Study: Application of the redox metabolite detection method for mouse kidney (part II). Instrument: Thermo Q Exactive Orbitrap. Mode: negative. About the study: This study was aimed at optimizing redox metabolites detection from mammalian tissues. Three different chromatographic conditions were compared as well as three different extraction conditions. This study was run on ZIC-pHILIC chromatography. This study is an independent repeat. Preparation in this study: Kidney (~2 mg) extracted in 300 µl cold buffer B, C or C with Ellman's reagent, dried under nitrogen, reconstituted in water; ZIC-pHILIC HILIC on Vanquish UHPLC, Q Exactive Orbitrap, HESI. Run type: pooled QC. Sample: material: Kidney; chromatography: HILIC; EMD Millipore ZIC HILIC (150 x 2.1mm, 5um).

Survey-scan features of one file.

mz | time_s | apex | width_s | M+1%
202.109 | 148 | 1.4e5 | 6 | -
283.049 | 148 | 1.3e5 | 6 | -
193.035 | 148 | 1.3e5 | 7 | -
385.035 | 148 | 1.2e5 | 3 | -
392.102 | 148 | 1.1e5 | 4 | -
149.036 | 148 | 1.1e5 | 6 | -
241.144 | 148 | 9.2e4 | 4 | -
185.118 | 148 | 7.4e4 | 9 | -
461.041 | 148 | 6.9e4 | 3 | -
240.051 | 148 | 6.3e4 | 6 | -
537.664 | 148 | 5.8e4 | 4 | -
137.024 | 148 | 5.7e4 | 13 | -
312.996 | 148 | 5.4e4 | 9 | -
436.078 | 148 | 5.3e4 | 4 | -
269.139 | 148 | 4.8e4 | 4 | -
377.588 | 148 | 4.6e4 | 4 | -
513.162 | 148 | 4.3e4 | 4 | -
239.997 | 148 | 4.0e4 | 6 | -
90.971 | 149 | 1.5e5 | 80 | -
276.165 | 149 | 1.4e5 | 9 | 39
112.999 | 149 | 6.9e4 | 41 | -
285.046 | 149 | 5.4e4 | 4 | -
259.033 | 149 | 5.1e4 | 7 | -
173.082 | 149 | 4.1e4 | 12 | -
264.043 | 149 | 3.7e4 | 4 | -
788.527 | 151 | 5.9e4 | 7 | -
133.994 | 151 | 3.8e4 | 6 | -
169.098 | 152 | 1.0e5 | 79 | -
125.900 | 152 | 5.7e4 | 12 | -
277.129 | 152 | 5.6e4 | 18 | -
848.606 | 152 | 5.2e4 | 21 | -
553.338 | 152 | 4.9e4 | 9 | 36
173.957 | 152 | 4.7e4 | 12 | -
167.058 | 152 | 4.2e4 | 9 | -
222.026 | 154 | 3.5e5 | 16 | -
171.012 | 154 | 9.1e4 | 10 | -
227.071 | 154 | 7.1e4 | 6 | -
156.943 | 154 | 5.8e4 | 12 | -
255.365 | 154 | 5.2e4 | 4 | -
157.051 | 154 | 5.1e4 | 33 | -
383.977 | 154 | 5.0e4 | 10 | -
114.020 | 154 | 4.9e4 | 10 | -
240.871 | 154 | 4.7e4 | 12 | -
191.108 | 154 | 4.6e4 | 6 | -
188.093 | 154 | 4.2e4 | 9 | -
398.944 | 154 | 4.0e4 | 6 | -
294.904 | 154 | 3.8e4 | 6 | -
99.045 | 155 | 4.9e4 | 7 | -
103.040 | 155 | 4.5e4 | 19 | -
265.164 | 155 | 4.1e4 | 16 | -
115.004 | 157 | 5.4e4 | 43 | -
111.045 | 157 | 5.0e4 | 10 | -
194.082 | 157 | 3.8e4 | 7 | -
192.067 | 158 | 3.4e5 | 21 | 10
885.554 | 158 | 4.4e4 | 7 | -
162.893 | 158 | 4.0e4 | 18 | -
185.009 | 160 | 3.5e5 | 12 | 11
147.030 | 160 | 8.8e4 | 49 | -
181.991 | 160 | 5.6e4 | 33 | -
88.988 | 160 | 5.4e4 | 18 | -
141.056 | 160 | 5.2e4 | 18 | -
275.041 | 160 | 4.3e4 | 6 | -
285.977 | 160 | 3.7e4 | 12 | -
131.071 | 161 | 1.8e5 | 19 | -
149.994 | 161 | 1.0e5 | 37 | -
173.118 | 161 | 9.2e4 | 24 | -
119.050 | 161 | 6.7e4 | 49 | -
187.098 | 161 | 5.9e4 | 30 | -
133.994 | 161 | 4.5e4 | 12 | -
92.022 | 161 | 4.0e4 | 9 | -
161.046 | 161 | 3.9e4 | 7 | -
238.045 | 163 | 7.3e4 | 17 | -
210.023 | 163 | 7.1e4 | 10 | -
256.046 | 163 | 6.2e4 | 13 | -
172.970 | 163 | 4.8e4 | 12 | -
220.147 | 163 | 4.6e4 | 18 | -
873.675 | 163 | 4.4e4 | 7 | -
101.024 | 164 | 1.5e5 | 30 | -
191.108 | 164 | 6.6e4 | 9 | -
137.024 | 164 | 6.4e4 | 25 | -
166.957 | 164 | 5.0e4 | 16 | -
150.002 | 164 | 4.9e4 | 10 | -
161.009 | 164 | 4.3e4 | 6 | -
188.951 | 164 | 4.0e4 | 12 | -
107.050 | 164 | 3.9e4 | 25 | -
158.082 | 165 | 4.2e5 | 18 | -
236.048 | 165 | 1.9e5 | 19 | -
397.948 | 165 | 9.5e4 | 21 | -
169.087 | 165 | 7.6e4 | 22 | -
796.566 | 165 | 5.9e4 | 7 | -
257.240 | 165 | 5.4e4 | 4 | -
111.020 | 165 | 5.0e4 | 70 | -
282.008 | 165 | 4.6e4 | 4 | -
122.025 | 165 | 4.6e4 | 24 | -
194.869 | 165 | 4.0e4 | 13 | -
114.936 | 167 | 1.6e5 | 18 | -
171.999 | 167 | 1.3e5 | 13 | -
248.096 | 167 | 1.1e5 | 15 | -
430.109 | 167 | 9.8e4 | 21 | -
261.937 | 167 | 6.1e4 | 13 | -
107.991 | 167 | 5.6e4 | 24 | -
227.129 | 167 | 4.4e4 | 9 | -
234.150 | 167 | 4.4e4 | 6 | -
170.001 | 168 | 3.8e5 | 13 | -
135.045 | 168 | 8.1e4 | 42 | -
183.103 | 168 | 4.9e4 | 24 | -
310.003 | 170 | 1.0e5 | 12 | -
429.116 | 170 | 7.5e4 | 19 | -
159.066 | 170 | 4.8e4 | 6 | -
91.040 | 170 | 4.6e4 | 13 | -
83.014 | 170 | 4.6e4 | 9 | -
276.667 | 170 | 3.8e4 | 4 | -
246.992 | 171 | 3.2e5 | 10 | 10
147.020 | 171 | 2.7e5 | 21 | -
179.992 | 171 | 6.7e4 | 13 | -
125.900 | 171 | 6.5e4 | 12 | -
460.330 | 171 | 4.5e4 | 7 | -
431.030 | 171 | 4.0e4 | 6 | -
270.252 | 171 | 4.0e4 | 24 | -
277.145 | 171 | 3.7e4 | 10 | -
94.984 | 173 | 6.4e4 | 9 | -
166.957 | 173 | 6.4e4 | 18 | -
198.990 | 173 | 6.0e4 | 9 | -
155.071 | 173 | 5.9e4 | 15 | -
113.024 | 173 | 5.5e4 | 24 | -
298.101 | 173 | 4.5e4 | 13 | -
110.025 | 173 | 4.2e4 | 27 | -
722.516 | 173 | 4.1e4 | 6 | -
204.051 | 174 | 1.5e5 | 16 | -
98.025 | 174 | 5.7e4 | 52 | -
94.977 | 174 | 5.6e4 | 6 | -
240.871 | 174 | 4.9e4 | 8 | -
222.915 | 174 | 4.3e4 | 4 | -
125.036 | 174 | 3.8e4 | 7 | -
297.098 | 176 | 2.7e5 | 16 | -
156.067 | 176 | 1.3e5 | 16 | -
206.950 | 176 | 1.0e5 | 51 | -
141.092 | 176 | 6.0e4 | 19 | -
425.103 | 176 | 4.5e4 | 21 | -
172.970 | 176 | 4.4e4 | 9 | -
739.514 | 176 | 4.1e4 | 10 | -
72.993 | 176 | 3.8e4 | 13 | -
428.112 | 177 | 3.8e5 | 21 | -
307.960 | 177 | 2.4e5 | 34 | -
161.989 | 177 | 2.2e5 | 68 | -
448.966 | 177 | 9.3e4 | 3 | -
366.970 | 177 | 4.8e4 | 10 | -
150.002 | 177 | 4.7e4 | 6 | -
206.163 | 177 | 4.0e4 | 6 | -
125.900 | 179 | 8.2e4 | 7 | -
173.957 | 179 | 5.0e4 | 10 | -
134.061 | 179 | 5.0e4 | 13 | -
169.087 | 179 | 4.8e4 | 7 | -
285.977 | 179 | 4.6e4 | 10 | -
267.047 | 179 | 4.3e4 | 4 | -
144.030 | 180 | 3.1e5 | 19 | -
103.999 | 180 | 2.0e5 | 92 | -
190.054 | 180 | 1.0e5 | 13 | -
185.082 | 180 | 7.5e4 | 46 | -
103.040 | 180 | 4.0e4 | 13 | -
116.934 | 182 | 1.3e5 | 31 | -
105.019 | 182 | 1.2e5 | 45 | -
232.925 | 182 | 9.8e4 | 4 | -
201.113 | 182 | 9.7e4 | 24 | -
290.979 | 182 | 9.3e4 | 15 | 22
154.947 | 182 | 8.9e4 | 21 | -
123.056 | 182 | 5.7e4 | 24 | -
166.023 | 182 | 5.6e4 | 28 | -
127.897 | 182 | 5.5e4 | 21 | -
112.999 | 182 | 5.5e4 | 25 | -
194.082 | 182 | 4.1e4 | 15 | -
234.158 | 182 | 3.9e4 | 4 | -
163.077 | 182 | 3.9e4 | 6 | -
132.868 | 182 | 3.7e4 | 9 | -
147.020 | 183 | 3.4e5 | 39 | -
188.093 | 183 | 1.2e5 | 27 | -
179.989 | 183 | 1.2e5 | 45 | -
96.985 | 183 | 9.4e4 | 87 | -
114.020 | 183 | 6.9e4 | 33 | -
185.003 | 183 | 6.6e4 | 10 | -
214.833 | 183 | 5.9e4 | 9 | -
149.097 | 183 | 5.1e4 | 43 | -
310.878 | 183 | 5.0e4 | 12 | -
262.974 | 183 | 4.4e4 | 15 | -
319.140 | 185 | 3.0e5 | 19 | 15
114.936 | 185 | 2.8e5 | 22 | -
194.869 | 185 | 1.0e5 | 21 | -
460.905 | 185 | 9.2e4 | 18 | -
122.995 | 185 | 8.9e4 | 53 | -
174.041 | 185 | 8.9e4 | 21 | -
417.119 | 185 | 7.5e4 | 3 | 24
212.835 | 185 | 5.3e4 | 10 | -
294.904 | 185 | 5.2e4 | 16 | -
262.153 | 185 | 4.1e4 | 4 | -
311.915 | 185 | 3.9e4 | 18 | -
878.596 | 185 | 3.9e4 | 15 | -
122.968 | 186 | 3.6e5 | 64 | -
130.931 | 186 | 3.4e5 | 21 | -
105.936 | 186 | 3.3e5 | 39 | -
150.990 | 186 | 3.0e5 | 62 | -
123.902 | 186 | 2.4e5 | 45 | -
140.978 | 186 | 1.7e5 | 73 | -
204.913 | 186 | 1.5e5 | 58 | -
196.867 | 186 | 9.6e4 | 25 | -
125.900 | 186 | 7.7e4 | 10 | -
205.035 | 186 | 7.3e4 | 18 | -
223.134 | 186 | 6.4e4 | 4 | -
141.092 | 186 | 5.1e4 | 19 | -
88.040 | 186 | 5.1e4 | 33 | -
99.045 | 186 | 5.0e4 | 27 | -
203.834 | 186 | 4.6e4 | 7 | -
284.956 | 186 | 4.4e4 | 19 | -
194.940 | 186 | 4.2e4 | 9 | -
381.232 | 186 | 3.8e4 | 4 | -
107.934 | 188 | 1.5e5 | 40 | -
138.942 | 188 | 1.3e5 | 58 | -
198.954 | 188 | 1.2e5 | 56 | -
244.906 | 188 | 1.0e5 | 19 | -
220.936 | 188 | 7.5e4 | 19 | -
306.964 | 188 | 6.4e4 | 45 | -
145.123 | 188 | 6.3e4 | 33 | -
275.987 | 188 | 6.0e4 | 12 | -
206.047 | 188 | 4.9e4 | 18 | -
454.318 | 188 | 4.7e4 | 10 | -
165.997 | 188 | 4.2e4 | 21 | -
297.917 | 188 | 3.9e4 | 7 | -
254.698 | 189 | 2.0e5 | 7 | 35
132.929 | 189 | 1.4e5 | 45 | -
298.914 | 189 | 1.2e5 | 24 | -
235.954 | 189 | 1.0e5 | 34 | -
111.009 | 189 | 9.8e4 | 21 | -
396.999 | 189 | 8.0e4 | 15 | 29
161.046 | 189 | 6.4e4 | 12 | -
150.002 | 189 | 5.7e4 | 15 | -
304.079 | 189 | 5.2e4 | 15 | -
154.015 | 189 | 4.8e4 | 19 | -
198.990 | 189 | 4.7e4 | 10 | -
183.103 | 189 | 4.5e4 | 13 | -
137.967 | 189 | 3.9e4 | 9 | -
117.056 | 191 | 3.9e5 | 18 | -
274.984 | 191 | 3.1e5 | 15 | -
188.939 | 191 | 2.6e5 | 55 | -
228.932 | 191 | 1.5e5 | 46 | -
146.966 | 191 | 1.5e5 | 36 | -
122.044 | 191 | 9.6e4 | 15 | -
99.009 | 191 | 9.2e4 | 15 | -
160.949 | 191 | 9.0e4 | 87 | -
320.896 | 191 | 8.5e4 | 41 | 28
113.061 | 191 | 7.8e4 | 33 | -
465.072 | 191 | 7.2e4 | 12 | -
178.984 | 191 | 6.5e4 | 6 | -
143.035 | 191 | 6.1e4 | 12 | -
162.960 | 191 | 5.9e4 | 49 | -
116.080 | 191 | 5.3e4 | 21 | -
308.099 | 191 | 4.7e4 | 4 | -
152.983 | 191 | 4.7e4 | 6 | -
259.046 | 191 | 4.5e4 | 7 | -
141.056 | 191 | 3.9e4 | 9 | -
215.020 | 192 | 2.8e5 | 13 | -
396.948 | 192 | 2.6e5 | 49 | -
125.036 | 192 | 2.4e5 | 16 | -
146.028 | 192 | 2.3e5 | 15 | -
411.964 | 192 | 1.3e5 | 12 | -
459.912 | 192 | 9.5e4 | 15 | -
167.989 | 192 | 7.6e4 | 12 | -
276.932 | 192 | 6.3e4 | 31 | -
221.155 | 192 | 6.3e4 | 7 | -
88.988 | 192 | 5.9e4 | 34 | -
412.956 | 192 | 5.4e4 | 13 | -
189.113 | 192 | 5.2e4 | 9 | -
191.108 | 192 | 5.1e4 | 19 | -
158.010 | 192 | 4.7e4 | 12 | -
127.040 | 192 | 4.7e4 | 43 | -
146.025 | 192 | 4.3e4 | 18 | -
203.050 | 194 | 1.0e5 | 15 | -
150.986 | 194 | 6.5e4 | 15 | -
149.097 | 194 | 5.3e4 | 7 | -
220.147 | 194 | 4.7e4 | 4 | -
241.083 | 194 | 4.2e4 | 4 | -
280.207 | 194 | 4.2e4 | 4 | -
311.296 | 194 | 3.9e4 | 6 | -
154.947 | 195 | 7.8e4 | 13 | -
213.012 | 195 | 7.4e4 | 7 | -
94.984 | 195 | 7.2e4 | 9 | -
188.002 | 195 | 7.0e4 | 10 | -
120.009 | 195 | 6.6e4 | 6 | -
166.023 | 195 | 5.1e4 | 13 | -
99.009 | 197 | 1.1e5 | 6 | -
133.087 | 197 | 8.7e4 | 53 | -
194.906 | 197 | 7.0e4 | 27 | -
327.072 | 197 | 6.7e4 | 13 | -
284.163 | 197 | 4.9e4 | 6 | -
260.929 | 197 | 4.7e4 | 9 | -
181.991 | 197 | 4.2e4 | 12 | -
312.914 | 197 | 4.1e4 | 4 | -
382.551 | 197 | 4.0e4 | 4 | -
234.158 | 197 | 3.9e4 | 10 | -
167.994 | 198 | 2.0e5 | 15 | -
223.985 | 198 | 1.8e5 | 55 | -
319.969 | 198 | 1.7e5 | 15 | -
199.997 | 198 | 1.7e5 | 15 | -
248.079 | 198 | 1.3e5 | 12 | -
143.071 | 198 | 1.2e5 | 95 | -
176.039 | 198 | 1.1e5 | 15 | -
171.066 | 198 | 9.9e4 | 56 | -
171.988 | 198 | 8.0e4 | 48 | -
260.150 | 198 | 6.8e4 | 10 | -
150.002 | 198 | 6.2e4 | 10 | -
169.087 | 198 | 6.0e4 | 13 | -
168.030 | 198 | 5.1e4 | 6 | -
334.896 | 198 | 5.1e4 | 4 | -
854.590 | 198 | 4.3e4 | 7 | -
468.953 | 198 | 4.3e4 | 9 | -
221.182 | 198 | 3.9e4 | 7 | -
72.993 | 198 | 3.8e4 | 7 | -
134.047 | 200 | 4.0e5 | 18 | -
170.009 | 200 | 4.0e5 | 15 | -
404.193 | 200 | 3.6e5 | 22 | -
124.994 | 200 | 2.3e5 | 7 | -
166.957 | 200 | 6.5e4 | 6 | -
145.070 | 200 | 5.5e4 | 12 | -
261.958 | 200 | 5.5e4 | 10 | -
238.870 | 200 | 4.8e4 | 6 | -
234.150 | 200 | 4.0e4 | 4 | -
74.025 | 200 | 3.8e4 | 10 | -
426.961 | 201 | 4.3e4 | 4 | -
72.970 | 201 | 7.9e4 | 73 | -
113.024 | 201 | 6.3e4 | 16 | -
554.884 | 201 | 5.4e4 | 9 | -
417.097 | 201 | 4.0e4 | 4 | -
262.974 | 201 | 3.8e4 | 6 | -
464.893 | 201 | 3.7e4 | 9 | -
231.135 | 201 | 3.7e4 | 4 | -
448.919 | 203 | 2.7e5 | 15 | 19
426.968 | 203 | 1.4e5 | 4 | 8
151.051 | 203 | 1.3e5 | 9 | -
123.986 | 203 | 1.1e5 | 6 | -
488.911 | 203 | 9.5e4 | 10 | -
227.071 | 203 | 6.7e4 | 6 | -
125.900 | 203 | 5.8e4 | 6 | -
225.186 | 203 | 5.1e4 | 4 | -
240.871 | 203 | 4.4e4 | 3 | -
128.997 | 203 | 4.4e4 | 10 | -
227.129 | 203 | 4.0e4 | 4 | -
230.946 | 204 | 2.2e5 | 11 | -
382.947 | 204 | 1.4e5 | 7 | -
136.004 | 204 | 1.4e5 | 13 | -
224.977 | 204 | 1.1e5 | 4 | -
145.014 | 204 | 1.0e5 | 6 | -
405.197 | 204 | 8.7e4 | 10 | -
260.929 | 204 | 4.8e4 | 3 | -
257.924 | 204 | 4.4e4 | 4 | -
447.975 | 205 | 1.6e5 | 33 | -
338.958 | 206 | 3.0e5 | 14 | -
150.990 | 206 | 2.8e5 | 9 | -
268.046 | 206 | 2.7e5 | 12 | -
430.928 | 206 | 2.2e5 | 3 | -
258.921 | 206 | 1.2e5 | 44 | -
185.960 | 206 | 1.0e5 | 7 | -
291.957 | 206 | 8.4e4 | 10 | -
366.970 | 206 | 6.5e4 | 6 | -
266.151 | 206 | 5.7e4 | 3 | -
454.317 | 206 | 5.4e4 | 10 | -
340.953 | 206 | 4.9e4 | 10 | -
87.045 | 207 | 3.6e5 | 70 | -
82.996 | 207 | 1.3e5 | 10 | -
142.051 | 207 | 1.1e5 | 7 | -
415.100 | 207 | 9.3e4 | 6 | -
280.236 | 207 | 8.1e4 | 3 | -
117.019 | 209 | 3.0e5 | 15 | -
416.093 | 209 | 1.2e5 | 15 | -
425.102 | 209 | 8.8e4 | 13 | -
297.047 | 209 | 8.5e4 | 6 | -
531.943 | 210 | 4.2e5 | 10 | -
335.135 | 210 | 2.0e5 | 4 | -
244.973 | 210 | 2.0e5 | 3 | -
372.957 | 210 | 1.3e5 | 6 | -
522.911 | 210 | 1.2e5 | 6 | -
395.000 | 211 | 3.8e5 | 6 | -
618.957 | 211 | 2.5e5 | 6 | -
481.973 | 212 | 2.3e5 | 12 | -
394.885 | 212 | 1.8e5 | 6 | -
239.059 | 212 | 1.3e5 | 4 | -
494.890 | 213 | 2.2e5 | 6 | -
418.942 | 213 | 2.1e5 | 7 | -
395.176 | 213 | 1.8e5 | 6 | -
73.029 | 214 | 2.7e5 | 166 | -
394.754 | 217 | 3.0e5 | 6 | -
432.921 | 217 | 2.5e5 | 10 | -
395.015 | 219 | 4.1e5 | 6 | -
301.011 | 224 | 1.8e5 | 7 | -
417.951 | 239 | 3.7e5 | 14 | -
395.053 | 242 | 1.9e5 | 9 | -
343.967 | 242 | 3.2e5 | 4 | -
395.175 | 242 | 3.1e5 | 8 | -
233.986 | 242 | 2.5e5 | 4 | -
233.155 | 242 | 2.2e5 | 7 | -
257.872 | 242 | 2.1e5 | 6 | -
814.920 | 244 | 3.9e5 | 7 | -
279.233 | 244 | 3.3e5 | 58 | -
